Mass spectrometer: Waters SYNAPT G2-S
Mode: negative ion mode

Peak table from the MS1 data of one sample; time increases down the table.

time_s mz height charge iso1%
590 232.926 1.5e2 - -
590 218.008 1.3e2 - -
591 517.285 1.7e2 - -
591 284.269 1.4e2 - -
591 183.068 9.9e1 - -
592 518.280 7.1e1 - -
593 174.993 1.1e2 - -
594 232.925 1.7e2 - -
595 84.954 1.1e2 - -
598 218.009 1.2e2 - -
598 84.955 7.5e1 - -
599 618.255 8.6e1 - -
599 201.029 1.0e2 - -
599 145.054 8.4e1 - -
600 517.286 1.4e2 - -
600 517.272 1.2e2 - -
600 59.016 8.2e1 - -
600 536.257 1.2e2 - -
601 232.928 1.0e2 - -
601 173.017 8.1e1 - -
602 572.235 1.6e2 - -
603 116.975 1.1e2 - -
603 218.008 1.5e2 - -
604 183.069 1.5e2 - -
605 572.236 1.2e2 - -
606 154.950 1.8e2 - -
607 59.016 7.9e1 - -
607 208.937 1.2e2 - -
608 223.030 1.5e2 - -
609 678.274 1.0e2 - -
611 59.017 1.7e2 - -
611 178.054 1.0e2 - -
612 208.937 1.4e2 - -
613 232.977 1.5e2 - -
613 283.270 1.1e2 - -
615 173.017 1.1e2 - -
615 284.268 1.2e2 - -
615 174.995 1.5e2 - -
615 572.231 1.3e2 - -
616 183.069 1.8e2 - -
616 517.274 1.5e2 - -
617 232.976 1.4e2 - -
618 516.287 1.7e2 - -
619 572.237 1.2e2 - -
619 299.004 9.5e1 - -
619 517.278 1.4e2 - -
619 596.280 1.4e2 - -
620 116.975 1.8e2 - -
622 572.236 8.5e1 - -
622 183.069 1.7e2 - -
624 59.017 1.4e2 - -
626 232.924 1.8e2 - -
626 223.028 1.2e2 - -
627 116.976 1.0e2 - -
629 173.016 1.0e2 - -
630 59.017 1.2e2 - -
630 284.266 9.9e1 - -
631 59.017 1.3e2 - -
632 82.957 1.8e2 - -
633 232.976 1.4e2 - -
634 218.008 1.3e2 - -
635 208.937 1.1e2 - -
635 201.026 1.3e2 - -
638 59.017 1.3e2 - -
638 173.015 1.0e2 - -
639 208.937 1.5e2 - -
639 223.030 1.4e2 - -
640 284.269 7.8e1 - -
641 232.977 1.5e2 - -
642 223.031 1.2e2 - -
642 82.957 1.6e2 - -
642 116.976 1.0e2 - -
644 218.007 1.2e2 - -
646 116.975 1.8e2 - -
648 201.026 1.1e2 - -
648 223.027 1.0e2 - -
648 201.027 1.8e2 - -
651 232.925 1.6e2 - -
652 84.954 1.3e2 - -
653 183.070 1.4e2 - -
655 183.068 7.4e1 - -
656 59.016 1.5e2 - -
657 82.957 1.7e2 - -
659 218.008 1.5e2 - -
660 173.015 1.0e2 - -
661 232.927 1.8e2 - -
665 223.032 1.3e2 - -
666 172.960 1.4e2 - -
666 82.957 1.2e2 - -
667 178.054 1.7e2 - -
667 223.029 1.3e2 - -
671 256.239 1.4e2 - -
672 208.935 1.1e2 - -
672 233.157 1.3e2 - -
672 178.052 1.4e2 - -
672 172.960 1.2e2 - -
672 82.957 1.8e2 - -
673 116.976 1.5e2 - -
673 172.960 1.6e2 - -
677 201.028 1.1e2 - -
679 172.958 1.1e2 - -
679 82.957 1.5e2 - -
680 174.994 1.7e2 - -
681 514.279 9.0e1 - -
681 232.976 1.5e2 - -
682 183.069 1.5e2 - -
683 284.269 1.7e2 - -
683 223.030 1.4e2 - -
684 82.957 1.6e2 - -
686 116.976 1.6e2 - -
688 59.017 1.3e2 - -
688 232.924 1.1e2 - -
688 223.029 1.2e2 - -
690 208.937 8.6e1 - -
691 201.026 1.3e2 - -
691 514.279 1.2e2 - -
692 232.978 1.8e2 - -
693 185.030 8.2e1 - -
693 173.015 1.3e2 - -
693 92.931 1.3e2 - -
693 116.976 1.7e2 - -
693 174.995 1.2e2 - -
694 223.029 1.4e2 - -
695 232.976 1.8e2 - -
696 59.017 1.5e2 - -
696 284.268 1.6e2 - -
696 82.957 1.6e2 - -
697 218.007 1.7e2 - -
698 154.948 1.6e2 - -
699 116.975 1.7e2 - -
699 284.269 9.8e1 - -
700 514.276 1.2e2 - -
700 201.027 1.2e2 - -
700 218.006 1.5e2 - -
701 174.994 1.2e2 - -
704 59.017 1.4e2 - -
706 218.008 1.8e2 - -
707 183.068 1.5e2 - -
708 145.054 1.1e2 - -
708 59.017 1.5e2 - -
708 208.936 9.4e1 - -
710 118.971 1.2e2 - -
710 232.978 1.6e2 - -
711 82.957 1.8e2 - -
712 201.027 1.2e2 - -
718 59.016 1.3e2 - -
719 223.028 1.3e2 - -
720 232.925 1.5e2 - -
720 183.067 1.3e2 - -
720 218.007 1.4e2 - -
724 174.995 1.1e2 - -
724 218.007 1.5e2 - -
728 201.025 1.1e2 - -
730 116.975 8.9e1 - -
730 59.017 1.2e2 - -
730 218.007 1.3e2 - -
730 183.067 1.3e2 - -
731 201.027 1.3e2 - -
732 82.957 1.7e2 - -
734 223.028 1.0e2 - -
735 183.068 1.5e2 - -
735 178.052 8.0e1 - -
736 173.014 1.4e2 - -
736 116.974 1.1e2 - -
736 218.009 1.1e2 - -
737 172.960 1.8e2 - -
737 84.954 1.2e2 - -
739 183.069 9.4e1 - -
739 59.017 1.4e2 - -
739 232.975 1.5e2 - -
740 223.028 1.5e2 - -
741 201.027 8.6e1 - -
744 284.268 1.4e2 - -
744 82.957 1.8e2 - -
744 218.007 1.2e2 - -
745 59.016 1.1e2 - -
746 174.994 1.1e2 - -
746 82.957 1.4e2 - -
747 218.007 1.8e2 - -
747 118.971 7.5e1 - -
749 223.027 7.7e1 - -
749 116.975 1.6e2 - -
749 92.930 9.3e1 - -
749 284.266 1.2e2 - -
750 183.067 1.3e2 - -
753 59.016 1.4e2 - -
753 218.006 1.0e2 - -
758 59.016 1.1e2 - -
759 232.976 8.9e1 - -
760 154.950 1.2e2 - -
761 232.923 6.1e1 - -
762 223.028 1.6e2 - -
762 187.008 8.1e1 - -
762 208.934 9.1e1 - -
763 172.959 1.5e2 - -
763 59.017 1.4e2 - -
763 116.976 1.3e2 - -
765 284.263 1.4e2 - -
765 232.973 5.9e1 - -
770 116.975 1.5e2 - -
770 218.008 1.6e2 - -
773 183.067 1.4e2 - -
773 223.029 1.7e2 - -
774 116.976 1.5e2 - -
775 174.991 6.9e1 - -
776 173.014 8.9e1 - -
776 172.959 1.7e2 - -
778 59.016 7.0e1 - -
780 172.961 1.3e2 - -
782 59.016 9.0e1 - -
783 116.974 1.6e2 - -
783 232.977 1.2e2 - -
786 284.267 1.5e2 - -
787 59.017 1.4e2 - -
787 178.054 9.3e1 - -
788 284.267 1.3e2 - -
789 183.067 1.3e2 - -
790 172.963 1.5e2 - -
791 223.030 1.3e2 - -
791 59.016 1.2e2 - -
791 201.027 1.8e2 - -
791 145.052 7.3e1 - -
792 173.014 1.1e2 - -
792 232.924 1.6e2 - -
793 232.975 1.4e2 - -
793 174.994 1.1e2 - -
795 82.957 1.3e2 - -
796 183.069 1.5e2 - -
796 201.025 8.6e1 - -
796 223.028 1.3e2 - -
799 284.265 9.7e1 - -
800 116.975 1.8e2 - -
800 232.976 1.3e2 - -
800 223.027 1.1e2 - -
801 232.974 1.3e2 - -
801 59.016 1.3e2 - -
804 223.028 1.8e2 - -
805 232.976 1.7e2 - -
805 232.925 1.4e2 - -
805 59.017 1.8e2 - -
806 218.007 1.3e2 - -
806 82.956 1.6e2 - -
806 92.931 9.4e1 - -
809 59.016 1.5e2 - -
810 183.068 1.6e2 - -
810 116.974 1.1e2 - -
810 223.028 1.1e2 - -
812 201.026 1.2e2 - -
813 223.028 1.5e2 - -
813 218.007 1.8e2 - -
813 232.977 1.3e2 - -
814 183.068 1.4e2 - -
815 201.026 1.3e2 - -
816 59.017 1.5e2 - -
817 178.053 9.0e1 - -
817 174.994 1.4e2 - -
818 256.236 1.4e2 - -
820 284.266 1.6e2 - -
822 174.994 1.4e2 - -
824 82.957 8.7e1 - -
824 92.930 8.7e1 - -
825 59.016 1.3e2 - -
826 116.975 1.6e2 - -
826 173.015 1.1e2 - -
827 201.027 1.2e2 - -
828 174.994 1.1e2 - -
829 116.975 1.4e2 - -
830 82.957 1.5e2 - -
831 284.266 1.2e2 - -
832 201.027 1.2e2 - -
833 183.067 9.4e1 - -
835 173.015 1.0e2 - -
836 232.924 1.8e2 - -
837 154.950 1.5e2 - -
837 59.016 1.2e2 - -
839 284.266 1.4e2 - -
839 218.007 1.7e2 - -
840 232.975 7.7e1 - -
842 218.007 1.6e2 - -
843 178.051 1.4e2 - -
843 201.027 1.7e2 - -
844 232.925 1.3e2 - -
844 223.029 1.0e2 - -
846 116.975 1.7e2 - -
847 82.957 1.5e2 - -
849 232.924 1.5e2 - -
849 232.976 1.4e2 - -
849 178.053 1.6e2 - -
850 116.975 1.6e2 - -
852 218.009 1.0e2 - -
852 84.955 7.4e1 - -
853 232.974 1.4e2 - -
853 173.016 9.8e1 - -
854 154.948 1.6e2 - -
857 118.973 5.9e1 - -
857 232.976 1.5e2 - -
858 218.008 1.5e2 - -
858 223.029 9.8e1 - -
859 145.053 1.2e2 - -
859 232.926 1.6e2 - -
860 116.975 1.7e2 - -
862 284.267 1.2e2 - -
864 232.974 8.7e1 - -
865 154.949 1.3e2 - -
866 218.007 1.6e2 - -
867 232.975 1.8e2 - -
867 154.949 1.7e2 - -
868 116.975 1.7e2 - -
869 154.950 1.7e2 - -
872 59.017 1.6e2 - -
873 116.976 1.1e2 - -
873 284.264 1.1e2 - -
875 92.931 1.0e2 - -
875 183.068 1.1e2 - -
875 232.975 1.2e2 - -
877 223.028 1.0e2 - -
877 232.923 1.8e2 - -
877 154.949 1.5e2 - -
879 84.954 7.3e1 - -
880 145.053 9.7e1 - -
880 232.925 1.5e2 - -
882 183.068 9.7e1 - -
884 223.027 1.7e2 - -
884 208.935 1.1e2 - -
884 218.007 1.5e2 - -
885 59.016 1.7e2 - -
886 464.292 1.8e2 - -
886 232.973 1.6e2 - -
888 232.975 1.6e2 - -
888 174.994 1.2e2 - -
888 59.016 1.2e2 - -
890 173.015 9.9e1 - -
890 116.975 1.6e2 - -
891 82.957 1.0e2 - -
891 85.033 8.9e1 - -
891 223.027 5.5e1 - -
892 232.927 1.7e2 - -
892 218.009 8.6e1 - -
893 283.256 1.2e2 - -
893 201.028 1.5e2 - -
893 174.994 6.8e1 - -
894 464.296 1.1e2 - -
894 208.935 1.6e2 - -
896 118.972 1.0e2 - -
897 223.029 1.2e2 - -
898 82.957 1.3e2 - -
898 218.007 1.0e2 - -
898 232.925 1.6e2 - -
899 59.016 1.5e2 - -
902 284.268 8.5e1 - -
902 218.006 1.8e2 - -
903 59.017 1.4e2 - -
904 208.936 8.4e1 - -
904 116.976 1.3e2 - -
908 201.026 1.1e2 - -
908 284.266 1.4e2 - -
911 223.028 1.3e2 - -
912 232.976 1.5e2 - -
912 82.956 1.3e2 - -
913 178.053 8.5e1 - -
915 173.015 1.1e2 - -
915 116.975 1.7e2 - -
915 59.017 1.8e2 - -
916 218.008 1.3e2 - -
916 92.931 1.2e2 - -
916 201.026 1.5e2 - -
916 174.995 1.1e2 - -
916 183.068 9.7e1 - -
917 208.937 7.9e1 - -
917 223.032 8.4e1 - -
918 232.926 1.8e2 - -
919 116.975 1.5e2 - -
920 59.016 1.4e2 - -
921 284.268 1.3e2 - -
921 183.068 1.4e2 - -
924 284.267 1.6e2 - -
925 232.927 1.5e2 - -
925 201.028 1.4e2 - -
925 59.017 1.6e2 - -
926 232.978 1.2e2 - -
928 92.932 1.3e2 - -
928 174.996 8.7e1 - -
929 218.009 1.3e2 - -
929 183.067 1.6e2 - -
930 59.017 1.5e2 - -
930 232.976 1.4e2 - -
931 284.267 1.2e2 - -
931 218.008 1.6e2 - -
931 223.028 1.2e2 - -
934 218.008 1.4e2 - -
934 232.925 1.7e2 - -
941 232.926 1.5e2 - -
942 223.028 1.1e2 - -
942 284.268 1.6e2 - -
944 183.068 1.1e2 - -
945 116.975 1.7e2 - -
946 284.264 1.5e2 - -
947 201.028 1.1e2 - -
948 59.017 1.1e2 - -
949 84.954 8.6e1 - -
